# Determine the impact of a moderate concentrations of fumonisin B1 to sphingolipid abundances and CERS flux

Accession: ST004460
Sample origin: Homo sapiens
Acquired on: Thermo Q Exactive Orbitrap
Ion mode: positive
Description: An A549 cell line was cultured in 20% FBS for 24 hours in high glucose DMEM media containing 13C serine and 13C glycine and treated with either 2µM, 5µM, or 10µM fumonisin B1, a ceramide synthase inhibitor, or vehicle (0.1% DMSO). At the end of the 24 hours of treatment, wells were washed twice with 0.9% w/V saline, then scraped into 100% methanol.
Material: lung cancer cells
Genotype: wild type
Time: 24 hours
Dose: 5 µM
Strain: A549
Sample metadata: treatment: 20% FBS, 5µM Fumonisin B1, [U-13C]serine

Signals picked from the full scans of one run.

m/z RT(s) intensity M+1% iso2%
724.609 828 2.4e5 - -
687.629 828 1.9e5 - -
606.619 829 1.4e5 - -
773.701 830 3.0e5 36 -
828.721 830 2.4e5 - -
690.604 830 1.7e5 47 -
822.675 831 1.1e6 59 19
880.746 831 5.6e5 - -
826.715 831 2.0e5 53 -
850.703 831 1.7e5 - -
777.653 831 1.6e5 - -
855.813 831 2.2e5 - -
772.698 832 5.2e5 - -
848.693 832 1.5e5 54 -
910.824 832 1.4e5 67 -
367.321 833 1.7e5 - -
892.678 833 1.0e6 59 15
624.630 834 2.3e5 56 103
656.635 834 2.3e5 50 102
661.518 834 2.0e5 56 -
674.646 834 1.4e5 60 -
339.290 834 4.7e5 24 -
522.562 835 2.3e5 40 -
598.578 835 1.5e5 - -
841.704 836 4.2e5 - -
854.656 837 7.2e5 53 14
852.650 837 6.1e5 68 -
942.756 837 6.1e5 67 -
840.700 837 2.6e5 - -
874.632 837 1.7e5 51 105
1007.885 838 2.4e5 47 -
690.629 838 1.8e6 36 12
668.647 838 1.7e6 43 10
688.622 838 7.9e5 - -
780.782 838 1.7e5 - -
781.785 838 1.5e5 - -
666.640 839 1.1e6 59 -
689.626 839 5.7e5 - -
878.704 839 5.3e5 65 -
1388.963 839 4.7e5 76 39
944.712 839 3.2e5 52 -
882.841 839 2.7e5 30 -
1393.917 839 2.0e5 94 47
706.603 839 1.5e5 - -
858.732 839 6.4e5 56 22
856.725 839 5.7e5 75 -
652.654 839 4.3e5 42 -
918.695 839 3.6e5 56 -
838.714 839 3.6e5 61 95
1000.826 839 2.1e5 - -
674.633 839 1.9e5 41 -
853.707 840 4.5e5 50 -
897.716 840 1.1e6 29 -
880.714 840 4.7e5 55 18
851.699 840 3.7e5 63 -
878.666 840 3.0e5 72 87
979.775 840 1.4e5 - -
974.819 841 9.8e5 73 -
620.626 841 7.0e5 45 -
618.619 841 6.7e5 59 -
660.617 841 4.9e5 - -
638.637 841 4.2e5 39 -
931.765 841 2.8e5 - -
885.790 841 2.0e5 - -
861.735 841 1.9e5 58 -
894.697 841 9.6e5 57 -
666.604 841 5.4e5 48 -
636.630 841 4.6e5 51 -
1006.882 841 2.9e5 - -
658.612 841 2.6e5 49 -
916.678 841 1.6e5 57 -
999.823 843 5.3e5 - -
631.567 843 4.4e5 41 -
671.560 843 3.8e5 41 -
880.834 843 1.3e6 62 -
716.620 843 1.6e5 49 -
930.762 844 9.2e5 - -
907.777 844 1.5e5 73 -
998.819 845 6.7e5 - -
644.635 845 1.9e5 60 -
929.759 845 1.2e6 - -
646.642 845 3.0e5 43 -
664.652 845 2.6e5 40 -
637.624 845 1.4e5 - -
686.634 846 1.7e5 - -
942.694 846 3.2e5 58 -
945.734 846 2.3e5 - -
917.837 846 2.1e5 - -
846.294 847 3.9e5 85 64
783.758 847 2.3e5 - -
786.638 849 4.3e5 47 -
778.803 849 2.0e5 66 -
1027.295 850 2.0e5 - -
859.700 850 2.6e5 - -
986.819 850 1.9e5 73 -
377.399 851 1.1e6 18 -
1028.794 851 1.4e5 73 -
1414.978 851 4.1e5 84 46
1026.796 851 1.5e5 - -
916.834 852 3.0e5 - -
1333.325 852 2.0e5 - -
1027.795 852 1.8e5 114 -
1419.933 852 1.8e5 89 46
993.776 852 2.4e5 - -
682.640 852 2.2e5 - -
858.696 853 4.6e5 - -
946.732 853 2.4e5 75 -
1334.328 854 2.2e5 - -
840.730 854 2.1e5 - -
1326.281 854 8.1e5 88 45
992.772 854 3.3e5 - -
1331.236 854 3.0e5 96 54
842.738 855 3.6e5 48 -
804.685 855 2.9e5 59 -
864.718 855 2.8e5 48 -
841.735 855 2.1e5 - -
812.654 855 1.5e5 62 -
828.685 855 3.3e5 54 -
862.712 855 2.2e5 56 -
903.821 855 1.9e5 - -
881.745 855 1.6e5 42 -
621.629 856 2.0e5 43 -
1364.962 857 3.9e5 90 45
1329.291 857 1.4e5 - -
1369.917 857 2.2e5 85 39
1590.443 857 1.8e5 140 -
903.743 858 1.5e5 - -
884.711 858 5.8e5 60 23
854.701 858 2.1e5 62 -
928.834 859 1.2e6 - -
689.564 859 3.8e5 - -
1319.237 859 1.6e6 98 49
1324.192 859 5.2e5 110 -
930.840 859 3.3e5 - -
806.724 859 2.1e5 - -
933.790 859 2.0e5 - -
919.759 860 2.9e5 - -
371.358 861 4.5e5 - -
1326.199 861 3.2e5 36 -
690.567 861 2.1e5 - -
929.837 861 8.4e5 - -
830.701 863 7.3e5 57 14
969.775 863 4.7e5 38 12
852.683 863 1.5e5 - -
664.651 864 1.8e5 46 -
1350.374 865 1.6e6 - -
690.608 865 3.5e5 54 -
1440.993 865 3.0e5 89 -
1393.987 865 2.7e5 - -
1323.227 865 1.6e5 131 -
1395.932 866 9.8e5 84 42
968.771 866 6.7e5 - -
1373.951 866 5.6e5 - -
1325.235 866 3.8e5 87 48
614.624 866 3.0e5 - -
1303.253 866 1.4e5 127 -
616.630 867 6.3e5 38 -
1417.915 867 3.6e5 78 44
615.627 867 2.2e5 - -
1439.897 867 1.7e5 92 -
769.675 867 1.4e5 - -
807.728 867 1.4e5 - -
1374.953 867 5.2e5 56 16
922.727 867 3.7e5 53 -
856.716 867 2.1e5 62 -
1324.273 867 2.1e5 94 -
688.601 867 1.8e5 69 -
657.586 868 1.8e5 - -
908.712 868 1.6e5 56 -
867.721 868 4.6e5 28 -
865.714 868 3.5e5 66 -
847.745 868 2.5e5 - -
846.696 870 1.6e6 54 15
978.850 870 1.2e6 71 26
565.556 870 4.1e5 36 -
689.717 870 3.8e5 50 -
583.567 870 3.7e5 36 -
495.441 870 1.4e5 - -
769.712 870 6.4e5 27 -
706.744 870 3.9e5 46 -
679.671 870 3.6e5 - -
773.664 870 2.0e5 63 -
830.665 871 7.4e5 - -
676.661 871 4.2e5 - -
677.664 871 3.0e5 - -
852.646 871 2.0e5 57 -
660.657 871 1.1e6 46 9
658.650 871 5.1e5 - -
659.654 871 3.9e5 - -
699.650 871 2.7e5 - -
698.643 871 2.6e5 - -
523.473 871 1.6e5 - -
313.274 871 1.4e5 - -
768.708 872 1.2e6 - -
832.671 872 9.6e5 49 -
678.667 872 9.4e5 - -
700.650 872 6.2e5 41 -
868.678 872 2.3e5 59 -
1164.704 872 1.5e5 93 61
831.668 872 5.0e5 - -
918.756 872 4.4e5 - -
854.652 872 2.3e5 58 -
983.805 872 1.8e5 71 -
800.690 872 1.4e5 - -
689.645 873 2.1e5 49 -
856.680 875 4.6e5 59 84
587.586 875 3.3e5 36 -
341.305 876 1.9e5 - -
878.662 876 1.4e5 50 56
642.604 876 7.9e5 41 -
647.559 876 5.6e5 55 12
607.567 877 1.1e6 42 8
936.803 877 8.0e5 67 26
867.743 878 2.8e5 - -
1399.966 878 7.1e5 91 -
894.693 878 6.5e5 61 -
912.803 878 4.7e5 67 -
1402.976 878 1.5e5 - -
1465.911 879 2.0e5 93 -
1421.948 879 1.3e6 90 43
1443.930 879 4.6e5 84 44
1378.976 879 1.5e5 81 -
874.718 880 7.8e5 24 -
656.583 881 4.6e5 - -
565.556 881 1.8e5 42 -
595.554 881 5.3e5 25 -
397.147 881 1.6e5 - -
906.759 882 3.4e5 - -
634.652 882 3.0e5 49 -
594.551 883 1.4e6 - -
888.747 883 5.8e5 63 19
892.740 883 2.5e5 63 -
866.813 883 7.5e5 - -
556.535 883 5.3e5 37 -
921.712 883 3.6e5 - -
980.773 883 2.0e5 72 -
956.866 884 3.5e5 - -
897.828 884 1.7e5 66 -
871.831 885 1.4e5 - -
665.570 885 1.5e5 - -
654.667 886 1.0e6 44 10
920.709 886 7.9e5 - -
652.662 886 3.1e5 - -
676.649 886 2.9e5 45 -
653.665 887 2.6e5 - -
957.869 887 2.5e5 - -
946.727 887 2.8e5 66 -
673.575 887 2.7e5 46 -
668.619 888 4.1e5 40 -
882.688 888 2.1e5 48 -
633.582 888 3.4e5 41 -
880.681 889 1.7e5 80 -
1404.992 889 4.6e5 87 44
920.312 889 3.0e5 87 76
867.744 889 1.5e5 - -
1001.837 890 5.9e5 - -
1409.949 890 2.4e5 84 -
1054.882 890 1.7e5 - -
1024.834 890 7.0e5 - -
829.802 890 2.8e5 - -
1467.009 890 1.8e5 108 54
1025.837 892 5.1e5 - -
1004.866 892 4.3e5 78 -
678.667 892 2.1e5 46 -
901.648 892 2.1e5 - -
885.674 892 1.4e6 61 21
883.773 892 1.3e6 - -
885.779 892 2.7e5 - -
863.693 893 1.8e6 63 -
1470.949 893 3.1e5 - -
907.759 893 1.6e5 - -
682.598 893 1.6e5 54 -
1447.964 893 8.7e5 91 44
1026.840 893 2.1e5 - -
1425.982 894 4.9e5 91 42
1002.840 894 2.1e5 - -
1491.928 894 1.5e5 102 46
648.657 894 6.8e5 34 -
666.667 894 4.2e5 44 -
1469.945 894 3.1e5 - -
1471.957 894 1.6e5 - -
686.642 894 1.5e5 - -
884.777 895 7.8e5 - -
605.551 895 4.1e5 - -
646.650 895 3.1e5 - -
688.649 895 3.0e5 40 -
647.654 895 2.6e5 - -
665.664 895 1.8e5 - -
922.727 895 1.2e6 60 19
1446.018 895 2.9e5 - -
953.831 895 2.9e5 - -
694.635 895 2.8e5 - -
664.661 895 2.0e5 - -
944.709 896 1.9e5 62 -
659.598 896 1.4e5 - -
693.559 896 5.0e5 49 15
688.603 897 1.1e6 52 12
699.590 897 1.5e5 - -
656.635 898 2.0e5 50 -
661.590 899 2.3e5 - -
606.554 899 1.8e5 - -
949.746 899 1.7e5 - -
799.679 900 4.0e5 58 -
579.535 900 3.9e5 41 -
578.523 900 2.5e5 - -
551.504 900 1.0e6 36 -
1397.948 901 6.0e5 - -
523.473 901 3.2e5 31 -
1138.822 901 1.7e5 61 -
1392.993 901 1.1e6 88 40
829.726 901 1.1e6 57 -
948.743 901 3.0e5 - -
1419.931 901 1.9e5 92 -
832.740 901 1.5e5 - -
925.747 901 1.5e5 - -
1375.966 902 3.4e5 85 40
860.712 902 2.5e5 50 -
845.701 902 2.2e5 - -
1436.967 902 2.2e5 49 -
1413.981 902 1.6e5 - -
889.668 902 1.5e5 55 -
1398.951 902 4.6e5 46 -
873.695 903 4.6e5 63 -
871.749 903 1.4e5 - -
1431.008 903 4.5e5 99 44
1435.963 903 2.4e5 - -
831.733 903 1.7e5 - -
956.807 903 1.4e5 66 -
1475.986 907 1.7e5 - -
901.806 908 1.5e6 - -
1469.024 908 7.1e5 93 53
1473.979 908 3.5e5 - -
1051.853 908 1.7e5 51 -
856.717 909 1.9e5 45 -
820.849 909 1.7e5 57 -
1453.001 909 1.6e5 43 -
1474.983 910 3.2e5 - -
1425.970 911 1.1e6 - -
1446.949 911 7.8e5 - -
745.669 911 7.0e5 - -
1440.938 911 1.7e5 57 -
1472.033 911 1.4e5 - -
1401.982 911 1.6e6 79 38
1467.928 911 3.6e5 85 46
575.504 912 4.3e5 41 -
886.727 912 4.0e5 65 -
1439.936 912 2.1e5 - -
744.666 913 1.1e6 - -
594.551 913 1.1e6 42 -
1445.946 913 8.4e5 - -
746.673 913 1.9e5 - -
914.763 914 4.5e5 - -
912.743 914 2.2e5 - -
609.570 914 1.6e5 - -
1426.974 914 3.9e5 - -
749.621 914 3.2e5 - -
721.578 915 1.6e5 - -
699.596 916 9.6e5 48 12
899.792 917 1.2e6 - -
892.828 917 5.9e5 - -
994.787 917 5.4e5 - -
608.567 917 3.6e5 - -
915.767 917 2.8e5 - -
750.625 917 1.8e5 - -
962.818 918 3.2e5 78 -
996.794 918 1.6e5 - -
1457.024 919 2.2e5 107 -
744.593 920 1.8e5 49 -
727.567 920 1.7e5 51 -
782.724 921 3.4e5 - -
732.618 921 2.1e5 45 -
1286.860 923 3.9e5 98 -
783.727 923 1.8e5 31 -
1289.360 923 1.6e5 - -
810.792 924 2.5e5 82 -
1429.001 925 1.1e6 - -
1448.033 925 7.2e5 30 -
1452.989 925 3.8e5 - -
890.809 925 1.9e5 - -
678.676 925 3.2e5 - -
662.672 926 1.0e6 39 10
680.683 926 7.6e5 40 -
1493.943 926 3.4e5 112 59
661.669 926 3.1e5 - -
1288.360 926 2.8e5 82 -
1495.038 926 1.9e5 88 -
1471.961 927 8.0e5 94 53
1430.004 927 5.5e5 36 17
702.665 927 4.3e5 43 -
660.666 927 3.8e5 - -
1407.008 927 2.7e5 77 46
679.680 927 2.3e5 - -
700.657 927 2.1e5 - -
701.662 927 1.6e5 - -
950.888 927 1.4e5 - -
1427.997 927 1.3e6 - -
1286.361 927 3.3e5 - -
601.519 927 2.7e5 - -
1465.950 927 2.4e5 63 44
636.666 928 2.5e5 36 -
